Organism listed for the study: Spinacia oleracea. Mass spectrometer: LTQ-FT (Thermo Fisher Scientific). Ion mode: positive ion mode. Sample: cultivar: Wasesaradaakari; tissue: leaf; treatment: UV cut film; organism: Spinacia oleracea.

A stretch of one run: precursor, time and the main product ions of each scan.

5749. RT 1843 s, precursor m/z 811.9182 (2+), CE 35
1223.5273	8
1222.4592	12
1166.4821	11
1165.4644	22
1164.4929	10
1066.4373	11
1065.3932	6
995.4078	6
793.5844	12
788.5337	26
737.4621	51
736.7126	100
728.4649	6
723.1449	19
722.4839	6
681.0512	35
680.2284	64
666.4175	34

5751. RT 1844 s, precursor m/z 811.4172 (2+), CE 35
1222.5126	9
1221.4667	13
1165.4976	12
1164.4781	20
1066.4700	6
1065.4164	9
793.4474	7
788.5041	12
787.7570	9
737.4435	18
736.5647	100
727.7266	7
723.0508	11
722.3401	7
680.4942	39
679.7386	42
666.9131	6
666.0260	24

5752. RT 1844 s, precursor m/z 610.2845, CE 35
578.1860	9
577.2304	25
449.2031	23
448.2079	100
436.1503	12
398.2889	24
397.2573	99
368.1945	13
366.3057	5
365.2315	15
236.2341	9
195.1101	18

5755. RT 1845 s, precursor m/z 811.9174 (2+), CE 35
1223.5223	4
1222.5420	10
1221.4393	4
1166.4932	10
1165.5309	17
1164.4675	8
1066.4370	7
793.5009	9
788.9919	8
788.3395	10
737.8989	8
736.9302	100
723.5093	5
722.7510	14
680.9997	22
680.2689	51
666.9698	9
666.1820	17

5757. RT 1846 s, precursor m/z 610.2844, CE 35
578.2251	8
577.2278	23
449.1820	22
448.1496	100
436.1716	13
398.2870	23
397.1944	97
368.1217	12
366.2733	5
365.2368	14
236.1433	10
224.1388	4
195.1012	19

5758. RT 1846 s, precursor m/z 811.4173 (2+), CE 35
1222.4673	11
1221.4885	8
1166.5011	5
1165.4103	18
1164.4404	18
1066.4070	8
1065.3871	9
793.5479	7
788.9274	6
788.1520	17
737.4260	20
736.6040	100
727.8066	7
722.6249	15
680.8633	16
680.0715	71
666.4483	16
665.7635	7

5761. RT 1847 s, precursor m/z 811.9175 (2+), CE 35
1222.4771	13
1221.4924	6
1166.5208	11
1165.4510	22
1164.4475	10
1066.4646	9
1065.4448	6
995.4057	5
793.5602	10
788.5134	21
737.4952	44
736.7698	100
728.4900	6
723.0803	20
680.9702	31
680.1833	65
667.0032	10
666.2490	24

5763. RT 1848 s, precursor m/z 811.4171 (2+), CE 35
1222.5040	9
1221.4893	10
1166.5713	4
1165.4622	16
1164.4297	21
1066.4324	5
1065.4460	8
793.2043	7
788.5227	12
787.7925	7
737.4223	16
736.5950	100
727.7545	6
723.4054	5
722.5864	17
680.4604	48
679.7096	31
666.1035	22

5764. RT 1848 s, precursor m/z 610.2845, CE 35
592.2763	4
578.2419	8
577.2272	25
449.1984	21
448.2075	100
436.2098	13
398.2089	24
397.2330	97
368.2196	10
366.2551	6
365.2438	14
236.1765	9
195.1311	16

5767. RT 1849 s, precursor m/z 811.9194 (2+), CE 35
1222.5333	10
1166.4646	8
1165.5457	17
1164.6631	10
1066.4553	7
793.6570	8
788.9871	7
788.2416	8
737.9197	7
736.9396	100
728.0535	7
723.4880	6
722.7549	13
681.4069	6
680.5460	50
679.9330	18
667.0018	7
666.2233	18

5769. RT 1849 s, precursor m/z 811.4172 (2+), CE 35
1222.5139	8
1221.4956	9
1165.4905	18
1164.4454	19
1066.4302	8
1065.3856	9
994.3295	5
793.1453	9
788.4022	11
787.7590	5
737.4183	23
736.6214	100
727.6229	6
722.6531	16
680.9279	13
680.0160	70
666.4414	16
665.7390	9

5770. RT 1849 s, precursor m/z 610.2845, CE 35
578.3401	7
577.2209	24
449.2059	24
448.2116	100
436.2241	11
398.2365	25
397.1896	95
368.2208	9
366.2438	6
365.1829	15
236.1307	9
195.0917	17
174.1283	4

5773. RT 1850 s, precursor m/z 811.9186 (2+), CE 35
1223.5503	4
1222.5381	9
1166.4799	8
1165.5280	14
1164.6615	9
1066.4688	7
793.7105	8
788.9705	9
788.3016	9
737.9457	9
736.9501	100
728.3946	4
723.5258	7
722.7802	12
680.9319	28
680.2239	46
666.9991	10
666.1384	15

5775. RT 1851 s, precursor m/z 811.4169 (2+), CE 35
1222.5126	10
1221.4917	10
1165.5103	15
1164.5319	18
1066.4027	6
1065.4358	8
793.5206	9
788.0290	15
737.4965	16
736.5522	100
727.6953	7
723.0585	11
722.2610	9
681.0146	10
680.0060	63
666.1052	22

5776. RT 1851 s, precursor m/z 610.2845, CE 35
578.3238	8
577.2147	22
449.1354	24
448.1721	100
436.1331	13
398.1902	26
397.1992	91
368.1949	13
366.3347	5
365.2236	11
236.1783	8
195.1670	18

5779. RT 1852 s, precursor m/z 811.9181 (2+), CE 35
1223.4719	7
1222.5417	10
1221.7990	7
1166.4664	11
1165.4760	25
1164.4132	10
1066.3903	11
1065.4026	5
793.6996	8
788.5024	23
737.4930	45
736.7722	100
728.4177	7
727.7288	5
723.0114	23
680.9918	28
680.2585	66
666.4023	33

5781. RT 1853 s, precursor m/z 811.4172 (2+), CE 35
1222.4863	10
1221.4946	7
1166.5245	5
1165.3953	17
1164.4738	18
1066.4783	7
1065.3579	7
793.2839	11
788.1938	16
737.4849	22
736.6567	100
727.6721	7
723.5821	5
722.7237	20
680.4802	48
679.7664	23
667.0483	6
666.2087	19

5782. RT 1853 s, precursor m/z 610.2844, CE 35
578.2432	10
577.2178	26
449.2595	24
448.1463	96
436.0885	14
398.2231	21
397.2186	100
368.1851	11
365.2323	13
236.2276	9
195.1063	19

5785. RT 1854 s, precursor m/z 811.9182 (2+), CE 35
1223.4927	5
1222.4888	8
1166.5281	7
1165.4993	17
1164.4596	7
1066.3925	7
793.8705	8
788.5623	16
737.9628	7
736.9839	100
728.4562	5
723.4917	8
722.7361	9
680.9795	20
680.2706	49
666.9869	7
666.2515	17

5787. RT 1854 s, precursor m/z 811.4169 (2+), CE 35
1222.5079	16
1221.4495	13
1166.4418	7
1165.4130	22
1164.4645	18
1066.4106	9
1065.3490	8
995.3733	7
793.2155	10
788.1191	19
736.9479	100
736.2572	48
727.7426	6
722.6729	21
680.9332	21
680.1355	66
666.9294	7
666.1199	31

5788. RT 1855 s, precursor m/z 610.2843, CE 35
578.2549	9
577.2125	24
449.2687	26
448.2213	99
436.0773	14
398.3574	23
397.2103	100
368.2266	11
366.2750	5
365.1628	14
236.1418	10
195.1590	19

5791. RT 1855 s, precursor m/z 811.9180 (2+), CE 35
1223.4771	6
1222.4779	11
1166.4148	11
1165.4613	21
1164.5813	12
1066.4558	12
793.6263	9
789.0099	9
788.2829	15
737.5125	43
736.7706	100
728.4576	8
723.5322	10
722.7503	19
680.9965	35
680.1951	64
666.9128	11
666.2628	15

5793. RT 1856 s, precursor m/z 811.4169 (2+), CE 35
1222.5153	9
1221.5074	11
1165.4620	16
1164.4161	22
1066.4293	9
1065.3721	8
994.3564	5
793.1935	8
789.0619	5
788.1667	21
737.4470	17
736.5663	100
727.5865	5
722.6566	21
681.0327	13
680.0471	71
666.0409	26
308.1637	5

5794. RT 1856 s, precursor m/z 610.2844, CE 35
578.2216	8
577.2350	22
449.2010	21
448.1906	100
436.0846	12
398.2753	20
397.2079	93
368.1769	8
366.2396	4
365.1848	11
236.1525	10
195.1078	18

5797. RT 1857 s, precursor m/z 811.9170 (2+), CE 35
1223.5339	5
1222.4432	13
1166.5387	11
1165.5358	23
1164.5077	12
1066.4213	8
794.4177	6
793.5557	11
788.5849	28
737.4945	43
736.7676	100
727.9861	7
723.5869	10
722.7674	19
681.0139	28
680.2380	72
667.0368	10
666.1337	23

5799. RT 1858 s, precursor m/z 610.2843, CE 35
578.2841	8
577.2009	23
449.1993	22
448.1501	100
436.1446	11
398.1831	23
397.1680	96
368.1592	10
366.1716	6
365.1968	15
236.1114	9
195.0868	17

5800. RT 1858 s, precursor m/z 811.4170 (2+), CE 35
1223.5093	5
1222.4701	12
1221.5172	11
1165.5156	20
1164.4851	19
1066.3953	9
1065.3708	11
793.1616	8
788.1762	19
737.3935	23
736.5637	100
727.6900	7
723.0445	14
722.3290	10
680.4918	55
679.7665	32
666.6627	16
665.8978	16

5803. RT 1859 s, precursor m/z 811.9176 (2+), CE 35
1223.4885	8
1222.5459	12
1221.6611	7
1166.4934	10
1165.5085	24
1164.5623	13
1066.3993	10
793.6860	10
789.1164	12
788.3501	13
737.4574	54
736.7174	100
728.0252	11
723.1295	20
680.9505	29
680.1794	63
666.9092	12
666.2092	20

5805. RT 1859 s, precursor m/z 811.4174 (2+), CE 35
1222.4979	9
1221.4580	9
1165.4946	17
1164.4952	18
1066.4392	7
1065.4613	8
793.0355	8
788.4991	13
787.7233	7
737.5345	20
736.5804	100
727.6496	6
723.0720	17
722.2902	8
680.9153	15
680.0665	68
666.4346	17
665.8115	10

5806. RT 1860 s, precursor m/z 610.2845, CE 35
578.2551	7
577.2581	23
449.1767	21
448.1997	100
436.0891	14
398.2431	23
397.2153	93
368.2198	11
366.2695	5
365.2107	12
236.1878	9
195.1888	16

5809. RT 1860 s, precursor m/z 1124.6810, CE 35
1106.5619	27
1105.5348	13
1067.6301	6
1066.5439	100
1065.5261	63
1038.6005	6
1037.5444	4
995.5311	8
994.5774	8

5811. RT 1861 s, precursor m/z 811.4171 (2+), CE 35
1222.5056	13
1221.4258	9
1166.5055	6
1165.4255	17
1164.4197	15
1066.4293	9
1065.3835	8
793.0822	7
788.1921	19
737.4884	25
736.6406	100
728.4985	6
723.4828	8
722.6832	26
680.9961	12
680.0688	76
666.5180	20
665.7629	14

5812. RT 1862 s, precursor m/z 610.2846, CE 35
578.2505	7
577.1956	22
449.1392	21
448.1527	100
436.1678	12
398.2122	22
397.2067	99
368.1305	11
366.2280	4
365.2096	12
236.1212	8
195.0673	17

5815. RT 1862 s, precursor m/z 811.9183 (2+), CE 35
1223.5392	6
1222.5282	13
1221.5801	6
1166.4564	11
1165.5046	26
1164.5177	12
1066.4420	11
1065.4598	7
793.8499	6
793.1196	5
788.5042	24
737.4571	55
736.7216	100
723.1937	23
681.0247	30
680.2302	73
666.9672	10
666.2596	24

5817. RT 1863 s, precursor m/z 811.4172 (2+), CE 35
1222.5085	11
1221.4800	9
1166.4666	5
1165.4751	20
1164.5044	13
1066.4463	7
1065.4329	6
994.3600	4
793.8441	5
788.5011	14
737.4654	23
736.6422	100
727.6859	5
723.0174	15
722.3179	6
681.0073	17
680.1205	66
666.1630	22

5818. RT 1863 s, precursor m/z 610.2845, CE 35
578.3281	8
577.1968	22
449.2031	23
448.1927	100
436.1227	13
398.1981	21
397.2114	99
368.1343	11
366.3038	5
365.2168	13
236.2042	8
195.1296	17

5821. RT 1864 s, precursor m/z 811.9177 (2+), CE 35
1223.5115	7
1222.4803	15
1166.4919	13
1165.4883	25
1164.4158	12
1066.4434	12
1065.4841	7
793.6498	14
788.6037	29
737.4795	62
736.7321	96
728.4919	9
723.0328	23
681.4282	13
680.3798	100
666.9306	13
666.2134	22
308.2124	7

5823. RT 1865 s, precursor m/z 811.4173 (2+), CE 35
1222.5370	9
1221.4995	9
1166.4739	6
1165.4781	14
1164.4901	22
1066.4155	5
1065.4238	11
994.4521	5
793.0824	8
788.0740	18
737.3951	21
736.5499	100
727.9724	8
722.6269	18
680.4638	45
679.8336	43
666.9468	5
666.0238	24

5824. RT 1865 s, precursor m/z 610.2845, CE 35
578.2232	9
577.2104	23
449.1991	24
448.1431	100
436.1469	12
398.2043	25
397.1811	99
368.1513	11
366.2468	6
365.1989	14
236.2136	9
195.1328	18

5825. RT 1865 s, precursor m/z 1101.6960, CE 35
1083.5690	26
1043.4255	16
970.3737	5
892.3188	5
891.4442	5
665.2367	100
647.2451	26
607.2900	11
504.3488	6
486.2787	6
485.3377	15
339.1374	6

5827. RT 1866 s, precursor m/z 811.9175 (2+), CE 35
1223.4968	7
1222.4976	14
1166.4316	13
1165.5096	26
1164.6536	13
1066.3730	13
1065.3875	6
793.5539	12
789.0297	13
788.3268	15
737.4399	68
736.7429	100
728.0323	9
722.9782	25
680.9494	39
680.1957	71
666.8661	10
666.1771	21

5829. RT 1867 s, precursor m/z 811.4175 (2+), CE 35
1222.5227	7
1221.4546	11
1165.4753	13
1164.4950	18
1066.4299	6
1065.4471	8
994.3718	7
793.5480	7
788.5457	11
787.8007	8
737.5314	18
736.5680	100
727.9941	6
722.6519	17
680.4882	42
679.8083	37
666.9214	5
666.0939	23

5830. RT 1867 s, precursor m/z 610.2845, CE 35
578.2681	8
577.2200	22
449.1609	24
448.1905	92
436.1531	12
398.2877	23
397.2095	100
368.1727	11
366.3122	5
365.2487	14
236.1732	8
195.1260	17

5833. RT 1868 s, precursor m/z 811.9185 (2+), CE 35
1222.5012	13
1221.4949	6
1166.4340	10
1165.4989	21
1164.5531	9
1066.4487	10
793.6538	10
788.9547	8
788.3096	11
737.9154	9
737.0601	100
736.4366	21
728.1602	7
722.9647	23
680.9753	32
680.2261	54
667.0250	10
666.1866	18

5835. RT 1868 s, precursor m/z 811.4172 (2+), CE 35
1222.4927	13
1221.4102	15
1165.4402	20
1164.4484	26
1066.4574	10
1065.3503	11
793.3747	9
788.5181	18
787.8480	11
736.9411	100
736.2345	68
727.6005	10
722.9948	22
722.3135	15
680.4941	67
679.7908	52
667.0155	8
666.1285	35

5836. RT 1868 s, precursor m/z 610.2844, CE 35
578.2081	10
577.2518	22
449.1862	23
448.1685	100
436.1125	12
398.1768	26
397.1860	100
368.1471	12
365.2101	15
236.1816	10
195.1929	19

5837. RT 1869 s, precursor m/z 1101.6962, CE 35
1083.4744	21
1043.3577	23
970.4625	4
892.3625	5
891.3539	4
665.2399	100
647.2614	27
632.3674	4
607.2478	12
514.2407	4
504.3283	5
486.2689	9
485.2525	14
391.2958	6
339.1643	7

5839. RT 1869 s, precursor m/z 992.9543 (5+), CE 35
1376.7994	38
1376.1049	23
1273.8770	29
1235.5864	32
1207.2106	16
1188.9744	36
1107.0591	47
1104.7297	100
1064.7539	32
1048.0861	67
949.2684	49
944.5443	34
934.4764	20
911.5208	19
821.0958	31
764.5437	52
736.6806	16
700.6281	45

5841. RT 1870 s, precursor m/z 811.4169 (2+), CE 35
1222.5405	8
1221.5081	9
1165.4424	14
1164.4604	17
1066.4878	6
1065.4501	11
994.3513	6
792.9934	7
788.4631	9
787.6921	10
737.3893	17
736.5888	100
727.6063	7
722.5506	19
680.9434	15
680.0283	69
666.4405	13
665.8217	10

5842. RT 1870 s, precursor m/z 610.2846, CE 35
578.2009	8
577.2174	22
449.1536	22
448.1380	100
436.1334	13
398.1702	22
397.2227	99
368.2043	10
366.3257	5
365.2609	13
236.1547	9
195.1619	19

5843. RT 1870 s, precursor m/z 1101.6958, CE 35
1083.5322	25
1043.3699	21
970.3785	4
892.3461	9
891.3191	5
665.3159	100
647.2255	27
607.3849	10
514.2241	5
504.3604	5
486.3112	10
485.2479	19
339.0694	7

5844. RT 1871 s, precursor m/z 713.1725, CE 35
361.1003	100
353.1423	7
328.0657	4

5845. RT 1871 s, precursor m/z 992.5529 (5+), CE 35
1376.4563	44
1274.0520	43
1235.8821	43
1207.3702	24
1144.8394	28
1106.9329	33
1105.6733	29
1104.7756	100
1064.7736	43
1048.1598	58
949.1736	44
944.6257	37
934.6583	33
918.0602	25
821.0890	40
764.6493	48
700.3367	30
699.3174	22

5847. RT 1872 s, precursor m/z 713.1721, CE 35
361.0889	100
353.0115	8
260.0972	4

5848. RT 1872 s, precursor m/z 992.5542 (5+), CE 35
1376.6221	23
1273.9133	35
1235.6709	26
1206.9863	17
1144.5386	20
1107.1392	55
1104.7875	100
1065.1689	17
1064.4955	16
1048.5857	28
1047.9435	33
949.2096	35
944.6127	38
934.6104	21
917.8069	14
821.0692	23
764.5485	39
700.5958	33

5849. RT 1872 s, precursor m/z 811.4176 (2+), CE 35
1222.5085	6
1221.4576	11
1165.4446	13
1164.4508	19
1066.4814	6
1065.4143	9
994.3522	6
793.0871	7
788.4219	10
787.7895	6
737.4349	14
736.5682	100
727.6920	6
722.6094	20
680.9479	10
680.0411	63
666.0814	26

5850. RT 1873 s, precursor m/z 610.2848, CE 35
578.2258	7
577.2899	25
449.2607	24
448.1611	100
436.1280	13
398.2153	24
397.2413	95
368.1611	11
365.2343	14
236.1736	9
195.0802	17

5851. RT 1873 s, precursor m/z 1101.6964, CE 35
1083.5830	29
1043.3578	14
892.3230	4
891.2633	5
665.2645	100
647.2732	28
607.3214	10
504.2211	5
486.2422	10
485.2586	18
339.1990	5

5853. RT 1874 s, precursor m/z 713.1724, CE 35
361.0911	100
353.0060	7
328.2182	4

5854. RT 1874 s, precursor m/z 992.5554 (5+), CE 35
1376.3090	57
1273.8013	28
1235.9240	35
1207.2095	22
1144.6555	31
1107.1313	67
1104.7180	100
1064.6357	41
1048.0669	73
949.6243	27
948.9224	23
944.6411	40
934.5508	32
911.5088	29
892.5236	27
820.9067	42
764.5897	60
700.5200	47

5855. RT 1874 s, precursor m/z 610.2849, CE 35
578.3318	9
577.2019	23
449.2051	24
448.1796	100
436.0780	15
398.1990	23
397.1582	94
368.2169	12
366.1652	5
365.1730	14
236.2378	9
195.0733	17

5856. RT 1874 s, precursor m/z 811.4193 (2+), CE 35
1222.5115	12
1221.4572	15
1166.4629	7
1165.4319	19
1164.4686	27
1066.3970	11
1065.4346	12
994.3704	7
793.4563	7
788.0606	23
736.9480	100
736.2917	54
727.6706	12
723.4758	6
722.5842	22
680.9465	14
680.0904	97
666.0600	34

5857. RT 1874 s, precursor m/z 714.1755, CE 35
362.1081	34
361.1037	100
353.0573	8
346.0621	5
328.0989	4
260.0840	5

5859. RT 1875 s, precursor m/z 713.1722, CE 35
361.0846	100
353.1036	7
328.0569	4

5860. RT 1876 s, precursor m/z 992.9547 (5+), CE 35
1376.4335	57
1273.8315	60
1235.7010	51
1144.6110	35
1107.1765	99
1105.2625	78
1104.5596	87
1064.7271	46
1048.1810	100
949.1924	60
944.6268	49
934.6649	44
917.9384	32
911.6967	33
821.0231	55
764.3377	42
756.0810	35
700.5193	50

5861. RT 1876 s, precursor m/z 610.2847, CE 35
578.2424	9
577.2634	25
449.2045	22
448.2166	100
436.0728	15
398.2317	24
397.2120	99
368.1555	12
366.3257	5
365.2724	16
236.1959	10
195.1205	20

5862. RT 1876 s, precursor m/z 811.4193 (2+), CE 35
1222.5446	8
1221.4781	10
1166.4895	5
1165.4241	17
1164.4680	19
1066.4744	7
1065.3960	8
994.4139	7
793.0582	6
788.5247	14
787.8069	9
737.3982	17
736.5533	100
723.0355	12
722.3835	11
680.8901	16
680.0522	72
666.0675	19

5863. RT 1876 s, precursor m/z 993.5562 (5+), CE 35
1376.6674	28
1273.8826	46
1236.7653	24
1235.8160	32
1144.6650	26
1107.4340	61
1105.6874	43
1104.7427	100
1064.6592	30
1049.2241	27
1048.2222	69
949.0883	39
944.6891	39
934.6058	23
911.8523	27
821.1595	41
764.5638	50
700.5434	37

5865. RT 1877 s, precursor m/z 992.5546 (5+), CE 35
1376.3218	40
1274.3179	26
1273.6074	21
1235.7019	26
1188.7604	18
1107.0559	77
1104.7244	100
1065.2020	18
1048.2087	51
949.1653	47
944.6500	36
934.6399	30
892.6338	21
821.1128	33
764.5167	40
755.6265	17
700.5696	34
699.0866	21

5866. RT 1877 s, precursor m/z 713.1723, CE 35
361.1144	100
353.0975	7
331.1572	4
328.0229	5
260.1632	4

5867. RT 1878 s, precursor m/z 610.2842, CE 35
578.3287	8
577.2034	23
449.2079	22
448.1826	95
436.1451	13
398.2244	22
397.2215	100
368.1508	10
366.2869	5
365.2202	13
236.1487	9
195.1062	18

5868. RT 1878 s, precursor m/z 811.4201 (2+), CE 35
1222.5166	7
1221.5369	11
1166.4475	5
1165.4736	16
1164.4800	22
1066.4172	7
1065.4055	11
994.3398	4
793.1933	8
788.0256	17
737.4352	17
736.5901	100
727.6323	8
722.5916	21
680.4780	38
679.8218	39
666.9977	5
666.0562	26

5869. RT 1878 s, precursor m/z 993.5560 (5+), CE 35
1376.4103	38
1274.3550	29
1235.7886	22
1207.3763	28
1144.8909	22
1107.1550	53
1105.7194	35
1104.8256	100
1064.7251	35
1048.9520	21
1048.1831	57
949.1375	36
944.9037	38
934.7505	28
918.1455	24
820.9738	29
764.4999	50
700.3666	27

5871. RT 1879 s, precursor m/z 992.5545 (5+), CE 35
1376.3690	57
1273.7913	41
1235.7346	44
1188.9072	33
1144.6272	35
1106.9802	44
1105.2729	53
1104.5167	100
1064.6884	28
1048.5782	40
1047.9290	66
949.0532	51
944.7607	36
934.4799	28
821.0649	55
765.1965	29
764.4048	53
700.2294	28
